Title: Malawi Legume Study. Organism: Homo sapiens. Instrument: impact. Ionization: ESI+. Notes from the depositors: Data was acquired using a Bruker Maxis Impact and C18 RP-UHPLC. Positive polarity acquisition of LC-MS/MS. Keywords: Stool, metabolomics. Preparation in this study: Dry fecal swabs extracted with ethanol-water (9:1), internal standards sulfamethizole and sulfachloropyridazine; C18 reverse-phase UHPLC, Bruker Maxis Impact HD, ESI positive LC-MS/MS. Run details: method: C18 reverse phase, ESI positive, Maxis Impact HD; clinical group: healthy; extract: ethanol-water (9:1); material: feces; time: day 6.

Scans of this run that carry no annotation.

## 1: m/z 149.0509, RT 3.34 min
95.047:5 105.033:100 122.020:5

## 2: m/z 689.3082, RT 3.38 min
100.039:25 120.079:29 130.062:31 136.076:34 365.136:27 443.781:23 622.030:37 661.357:25 683.510:43 689.309:100

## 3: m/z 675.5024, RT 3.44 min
120.084:9 159.094:13 277.970:6 325.166:7 337.045:7 337.102:67 365.135:100 366.143:21 672.496:7 675.507:18

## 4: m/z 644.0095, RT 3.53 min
289.182:8 312.111:8 332.157:8 398.756:9 493.116:11 509.531:8 600.812:9 641.352:9 642.363:19 644.017:100

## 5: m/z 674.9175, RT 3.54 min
120.078:11 130.067:10 244.965:6 337.104:57 365.133:100 366.137:17 368.089:6 524.031:6 670.709:7 674.910:15

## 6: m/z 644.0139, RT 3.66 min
149.057:15 259.089:11 307.016:12 315.120:13 316.970:11 338.111:15 410.738:11 411.063:12 522.242:19 644.010:100

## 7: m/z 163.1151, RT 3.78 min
105.033:100 109.020:29 139.984:42 145.109:26 149.033:25 149.063:48

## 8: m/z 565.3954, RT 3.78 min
175.115:9 177.053:7 197.012:9 209.130:13 252.925:8 274.034:12 365.135:8 406.671:9 527.362:9 565.396:100

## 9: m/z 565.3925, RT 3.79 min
149.063:6 190.017:5 257.117:6 261.069:6 337.102:16 363.150:5 461.660:7 487.129:8 487.555:8 565.398:100

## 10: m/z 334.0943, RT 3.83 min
105.032:10 149.059:100 150.063:28 334.095:8

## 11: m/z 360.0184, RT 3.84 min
105.032:8 155.073:7 163.076:100 164.082:17 205.077:8 209.027:8 221.149:8 238.088:9 257.978:8 332.915:7

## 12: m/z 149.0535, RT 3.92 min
84.038:9 88.076:11 95.051:8 97.006:7 105.034:100 122.017:16 135.984:13 146.008:10

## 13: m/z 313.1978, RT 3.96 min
105.033:12 149.059:100 150.063:7 313.197:11

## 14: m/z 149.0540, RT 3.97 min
77.038:6 81.071:8 95.050:5 104.892:5 104.944:6 105.007:4 105.033:100 106.035:14 129.997:6 139.029:6

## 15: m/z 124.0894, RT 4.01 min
107.059:7 124.087:100

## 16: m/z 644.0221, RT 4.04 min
193.082:95 236.063:92 270.031:86 282.076:95 337.110:100 393.998:92 477.486:95 506.159:86 525.037:92 581.368:92

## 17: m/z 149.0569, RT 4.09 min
95.049:2 104.020:2 105.034:21 108.058:2 121.026:2 145.015:2 149.059:100

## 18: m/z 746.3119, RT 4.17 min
247.058:11 297.119:31 298.128:15 359.061:8 443.183:13 538.281:9 583.258:100 584.251:25 709.089:9 746.303:16

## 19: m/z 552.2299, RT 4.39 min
263.098:18 320.113:11 337.108:13 413.234:32 431.253:15 493.184:17 511.202:26 529.216:100 530.221:17 531.201:15

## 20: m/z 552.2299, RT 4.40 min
337.102:21 395.223:19 413.239:54 414.243:19 431.232:24 431.261:18 511.204:77 529.216:100 530.218:25 531.206:25

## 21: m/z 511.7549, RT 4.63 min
124.991:12 147.116:10 170.994:10 425.097:16 481.090:16 491.454:10 500.249:100 500.746:91 501.760:10 511.757:18

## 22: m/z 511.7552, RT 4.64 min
149.063:15 185.132:14 199.125:13 201.161:13 279.033:18 478.932:18 481.085:14 500.168:22 500.248:100 500.753:63

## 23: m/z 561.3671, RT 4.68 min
141.015:10 203.180:12 272.242:10 279.098:10 296.156:10 302.783:12 367.330:24 385.346:13 559.365:10 561.364:100

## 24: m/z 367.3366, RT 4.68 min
109.099:6 135.116:6 147.115:4 149.132:5 177.093:4 223.017:5 233.127:4 326.175:7 365.136:100 367.336:8

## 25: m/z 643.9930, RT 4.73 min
140.988:67 141.022:64 186.089:62 229.037:64 254.892:64 334.104:76 337.092:100 408.903:71 581.201:93 600.191:98

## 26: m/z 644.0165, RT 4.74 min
149.053:20 168.077:10 224.021:11 337.105:16 351.153:12 444.796:11 499.211:14 547.281:10 641.003:13 644.010:100

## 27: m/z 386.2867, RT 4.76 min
95.087:17 135.082:9 135.120:8 165.160:7 175.041:7 264.886:7 327.215:9 367.344:18 384.280:9 386.287:100

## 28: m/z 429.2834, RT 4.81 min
161.999:9 183.121:10 239.179:10 255.212:9 306.915:9 385.316:10 387.235:15 413.297:12 414.299:10 429.283:100

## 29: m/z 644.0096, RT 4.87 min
257.228:9 275.188:9 281.092:9 283.023:10 299.091:9 582.033:9 605.015:11 640.976:10 642.285:9 644.010:100

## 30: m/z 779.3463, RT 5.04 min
182.070:7 249.065:10 295.989:11 299.142:10 365.134:17 437.195:100 438.193:11 486.763:8 601.268:8 757.258:9

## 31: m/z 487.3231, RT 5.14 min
103.039:7 162.111:23 172.056:7 275.981:12 305.003:10 370.728:9 407.054:10 446.918:8 448.283:6 487.326:100

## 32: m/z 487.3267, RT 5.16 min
123.042:10 162.113:34 179.113:9 189.049:9 357.289:16 432.241:9 446.271:12 447.211:9 448.223:9 487.327:100

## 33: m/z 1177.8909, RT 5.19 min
357.280:100 358.283:26 375.291:10 785.596:28 786.601:13 787.603:4

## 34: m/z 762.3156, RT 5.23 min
241.133:7 297.122:6 299.140:100 300.145:13 475.176:47 476.177:14 762.309:5

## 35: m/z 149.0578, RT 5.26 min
84.083:1 105.033:21 111.082:2 130.077:1 138.009:2 149.060:100

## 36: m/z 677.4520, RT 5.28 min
337.107:42 338.113:9 365.137:100 366.136:26 677.450:33

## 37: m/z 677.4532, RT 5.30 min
157.011:4 174.791:6 337.109:69 338.107:7 365.134:100 366.138:20 482.353:4 537.495:4 606.002:4 677.445:21

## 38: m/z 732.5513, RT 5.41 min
117.089:47 184.081:64 338.102:34 383.016:34 417.219:35 475.770:31 616.871:33 677.228:45 715.532:36 732.555:100

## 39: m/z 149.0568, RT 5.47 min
105.034:21 106.038:4 149.060:100

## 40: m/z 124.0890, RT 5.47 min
80.059:4 84.960:5 97.065:4 107.061:6 124.086:100

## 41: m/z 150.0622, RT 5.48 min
77.038:23 104.014:16 105.033:100 110.069:18 115.033:27 128.022:20 139.038:19 140.033:17 150.063:83

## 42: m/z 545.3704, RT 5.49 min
149.059:13 162.024:16 162.069:11 162.113:22 189.975:17 323.919:13 337.108:11 506.030:11 529.702:12 545.369:100

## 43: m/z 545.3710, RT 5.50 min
160.997:9 161.103:9 241.100:7 245.073:8 285.063:7 337.105:13 401.374:8 404.136:8 445.126:9 545.370:100

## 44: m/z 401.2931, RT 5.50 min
80.069:11 99.987:10 133.102:9 163.071:10 190.171:10 216.185:9 274.002:9 299.142:13 399.306:52 401.288:100

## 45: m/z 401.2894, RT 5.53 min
83.087:5 115.959:5 131.031:6 187.013:5 227.180:5 323.108:5 331.966:6 390.466:6 399.304:25 401.289:100

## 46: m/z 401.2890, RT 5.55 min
129.093:9 194.096:8 212.983:7 222.934:7 350.224:7 353.919:7 358.971:7 399.254:8 399.313:28 401.289:100

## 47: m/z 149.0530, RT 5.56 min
105.034:100 112.029:9 122.017:7 124.962:6 141.024:6 145.989:5

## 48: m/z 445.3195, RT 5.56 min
111.082:8 136.996:13 163.042:8 293.169:8 313.163:9 409.044:8 428.332:13 443.308:9 443.341:9 445.317:100

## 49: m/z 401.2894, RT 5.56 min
95.047:7 133.049:7 149.058:10 179.006:8 197.011:9 215.026:11 275.155:8 399.076:8 399.310:44 401.286:100

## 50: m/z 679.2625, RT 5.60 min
337.108:42 338.111:12 339.107:5 365.137:100 366.145:16 367.140:6 433.684:5

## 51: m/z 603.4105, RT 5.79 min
83.085:14 123.121:10 153.094:12 317.062:14 337.101:10 341.305:47 375.136:10 539.274:11 561.350:12 603.414:100

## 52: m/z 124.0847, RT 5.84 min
83.061:3 90.949:3 108.955:2 121.046:4 122.042:4 124.088:100

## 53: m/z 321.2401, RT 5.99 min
93.061:7 140.071:6 149.098:7 164.153:9 189.115:7 193.003:6 199.181:9 245.062:7 319.237:8 321.238:100

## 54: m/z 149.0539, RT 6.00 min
77.037:11 95.047:9 99.021:9 105.034:100 106.037:13 120.968:12

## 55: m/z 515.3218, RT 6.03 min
142.027:5 266.065:5 313.266:8 320.198:5 337.098:5 337.255:6 376.147:5 481.569:5 505.800:6 515.319:100

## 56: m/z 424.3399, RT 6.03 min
95.085:74 97.066:74 127.110:69 138.995:72 180.986:74 303.121:69 337.104:100 349.134:69 367.910:72 422.320:90

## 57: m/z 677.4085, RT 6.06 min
184.070:6 337.105:42 338.114:5 365.137:100 366.139:19 537.485:5 538.531:5 632.411:5 677.413:36

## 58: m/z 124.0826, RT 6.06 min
80.048:5 84.961:2 107.061:3 124.087:100

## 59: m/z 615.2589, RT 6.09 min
145.100:7 197.143:7 203.132:11 243.936:10 247.932:8 320.197:7 337.105:100 337.225:7 338.110:34 339.116:7

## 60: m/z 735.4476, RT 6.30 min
131.071:6 184.073:32 365.141:14 427.212:7 484.770:7 547.349:7 632.414:8 732.314:7 732.478:8 735.455:100

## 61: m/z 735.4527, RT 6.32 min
184.073:34 201.084:7 284.295:6 420.286:7 478.335:7 514.370:8 567.132:8 621.376:10 689.431:10 735.453:100

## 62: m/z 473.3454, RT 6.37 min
140.995:8 197.080:9 295.227:11 420.214:9 431.096:9 436.045:9 470.757:9 471.322:9 471.397:11 473.340:100

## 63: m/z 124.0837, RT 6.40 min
79.056:3 83.059:6 84.045:3 84.870:3 99.946:2 124.086:100

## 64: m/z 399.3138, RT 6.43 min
85.029:100 133.970:39 144.106:30 321.210:31 328.018:31 337.095:49 341.271:41 371.986:30 376.997:59 397.322:39

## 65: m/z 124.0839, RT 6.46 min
83.060:1 84.045:1 90.949:1 95.044:1 106.065:2 114.967:1 124.087:100

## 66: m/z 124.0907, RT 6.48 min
83.061:47 107.063:47 116.975:100

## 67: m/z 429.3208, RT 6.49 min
81.069:9 85.029:28 122.028:11 126.027:12 174.104:9 239.083:9 327.201:8 334.098:14 427.361:24 429.317:100

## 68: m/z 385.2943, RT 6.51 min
116.071:10 174.054:8 218.950:6 233.072:7 292.954:6 317.195:10 318.207:6 321.015:9 370.037:10 385.293:100

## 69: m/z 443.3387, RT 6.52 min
109.101:9 110.104:8 119.049:8 136.075:8 165.056:12 173.008:11 182.083:14 247.224:10 389.170:11 443.335:100

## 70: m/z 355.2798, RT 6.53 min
84.089:10 95.018:14 107.967:8 149.083:9 254.088:8 262.030:10 309.148:12 313.298:10 335.177:8 355.283:100

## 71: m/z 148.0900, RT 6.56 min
101.028:74 105.034:100 107.061:28 123.964:40

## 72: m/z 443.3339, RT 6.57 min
101.071:5 151.071:5 181.052:7 182.050:5 227.133:7 290.162:6 392.284:5 422.275:7 441.353:6 443.337:100

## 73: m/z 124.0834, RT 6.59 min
83.063:6 107.061:2 120.961:2 124.087:100

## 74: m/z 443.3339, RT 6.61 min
130.094:4 148.060:4 166.103:4 191.110:4 304.332:5 330.214:4 360.321:3 373.132:5 396.205:4 443.334:100

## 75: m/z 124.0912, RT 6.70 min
83.062:93 84.052:100 107.085:100 115.961:63

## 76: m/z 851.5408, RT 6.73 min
374.752:6 377.264:8 452.210:5 495.081:7 689.265:6 722.487:6 806.320:6 807.163:5 847.592:10 851.545:100

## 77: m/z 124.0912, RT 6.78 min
83.062:100 90.949:72 107.059:72

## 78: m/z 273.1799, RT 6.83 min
102.060:8 103.076:6 124.029:14 137.101:6 162.110:7 230.136:7 230.190:8 230.217:12 271.314:7 273.180:100

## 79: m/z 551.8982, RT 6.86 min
117.090:69 149.131:48 157.107:47 184.073:45 215.138:59 233.174:73 244.167:100 279.234:44 332.217:52 550.285:47

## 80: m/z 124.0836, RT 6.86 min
83.061:7 84.044:3 115.965:2 124.087:100

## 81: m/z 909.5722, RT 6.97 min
87.045:69 105.114:39 147.074:44 211.092:37 265.277:37 364.213:44 522.345:54 863.584:100 865.574:41 906.638:72

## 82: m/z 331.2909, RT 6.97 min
95.083:6 105.032:12 149.060:100 150.061:10 239.239:12 240.252:5 257.250:7 313.272:11 329.160:8 329.209:8

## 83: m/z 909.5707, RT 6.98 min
238.887:9 637.202:10 645.317:9 656.239:10 715.531:10 817.566:9 863.563:15 864.568:9 905.653:9 909.571:100

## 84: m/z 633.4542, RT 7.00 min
109.106:9 200.112:11 306.143:9 337.100:21 361.132:15 494.501:10 630.394:11 631.368:9 631.405:12 633.456:100

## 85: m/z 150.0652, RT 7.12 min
81.068:18 98.985:17 105.034:62 109.080:20 110.083:21 150.067:100

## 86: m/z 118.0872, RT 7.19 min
117.078:3 117.110:3 117.960:10 118.060:4 118.086:100 118.117:8 118.145:4

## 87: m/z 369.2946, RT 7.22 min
183.065:33 216.926:33 273.140:35 277.113:36 308.080:35 339.724:33 366.036:43 367.145:100 367.194:45 367.702:54

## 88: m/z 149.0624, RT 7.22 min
105.034:32 149.060:100

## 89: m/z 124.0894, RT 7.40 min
83.060:1 84.043:2 124.087:100

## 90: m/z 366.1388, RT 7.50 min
105.023:4 151.981:5 161.065:5 164.079:4 187.919:5 190.158:4 305.250:4 319.194:5 363.823:5 366.136:100

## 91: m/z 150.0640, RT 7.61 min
83.055:15 91.054:15 95.049:24 105.029:17 132.089:21 150.068:100

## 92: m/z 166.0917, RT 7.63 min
107.060:12 120.076:4 124.088:100 125.073:9 138.079:5 142.083:7 148.089:11 149.071:6

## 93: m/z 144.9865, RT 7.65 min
85.038:5 103.051:7 104.047:8 121.967:100 123.967:14 131.962:5

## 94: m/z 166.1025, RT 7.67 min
81.024:6 81.041:4 84.044:10 124.061:6 124.087:100 125.068:5 125.093:9 150.075:5

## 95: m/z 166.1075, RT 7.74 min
107.054:4 124.086:100 125.067:13 132.065:5 148.088:5 150.068:13

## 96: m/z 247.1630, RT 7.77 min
78.907:11 124.086:100 125.070:16 125.116:8 126.097:8 147.978:9 148.087:16 165.114:9 206.140:8 247.165:31

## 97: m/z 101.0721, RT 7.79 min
83.085:15 101.072:100

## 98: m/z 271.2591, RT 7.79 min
85.099:23 124.083:22 135.003:26 155.185:23 165.101:22 209.131:32 230.138:100 233.207:32 260.037:39 264.118:44

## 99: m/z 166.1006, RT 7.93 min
81.044:8 84.046:18 124.088:100 124.127:7 125.066:6 125.086:10 126.073:8 148.089:6 149.065:6 149.093:5

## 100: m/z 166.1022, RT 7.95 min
84.045:7 107.063:5 108.043:6 109.002:4 124.087:100 125.079:11 148.092:4

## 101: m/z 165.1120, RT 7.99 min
83.052:6 107.061:8 108.009:9 123.010:7 123.052:6 124.048:6 124.088:100 125.087:24 148.088:8 165.112:46

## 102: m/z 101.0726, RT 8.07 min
83.086:15 97.010:5 99.011:9 101.071:100

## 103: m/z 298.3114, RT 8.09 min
80.949:6 125.078:6 133.074:10 149.083:7 175.097:12 184.888:8 253.111:8 259.175:7 296.258:6 298.314:100

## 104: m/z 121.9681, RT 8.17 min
121.007:23 121.028:22 121.967:31 122.073:68 122.101:100

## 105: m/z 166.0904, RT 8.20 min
84.046:5 124.088:100 125.078:7

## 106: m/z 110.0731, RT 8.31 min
87.006:9 97.009:36 105.018:7 106.017:34 110.073:100

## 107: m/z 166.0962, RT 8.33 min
81.043:6 83.061:7 120.070:3 120.088:3 123.090:3 124.089:65 125.086:7 149.075:3 149.093:5 166.099:100

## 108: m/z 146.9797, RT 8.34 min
118.052:4 123.965:100 146.978:17

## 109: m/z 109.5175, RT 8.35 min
97.008:41 99.440:44 99.517:42 99.708:23 101.690:51 106.018:100

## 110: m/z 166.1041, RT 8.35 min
84.044:7 124.087:100 125.070:6 125.089:10

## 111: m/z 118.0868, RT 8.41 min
76.936:6 118.087:100

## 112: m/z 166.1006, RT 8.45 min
83.060:4 84.045:7 124.088:96 125.073:6 125.092:6 148.090:8 166.100:100

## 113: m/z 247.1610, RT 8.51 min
83.060:7 124.086:100 125.088:20 148.088:12 174.013:4 189.111:7 193.124:4 247.159:18

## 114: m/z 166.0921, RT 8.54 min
123.091:4 124.087:100 125.083:10 148.086:12

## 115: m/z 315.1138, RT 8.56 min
121.084:10 123.113:10 149.032:22 149.058:100 150.063:16 173.122:10 192.090:11 216.101:13 272.122:13 313.224:18

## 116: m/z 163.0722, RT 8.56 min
105.035:100 116.976:83 117.973:89 123.060:47 136.086:83

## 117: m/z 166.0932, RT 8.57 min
124.086:100 125.084:12 148.085:6

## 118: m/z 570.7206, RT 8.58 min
81.028:7 101.026:7 186.125:10 215.149:6 229.148:10 233.171:7 235.166:8 337.105:9 568.556:7 570.715:100
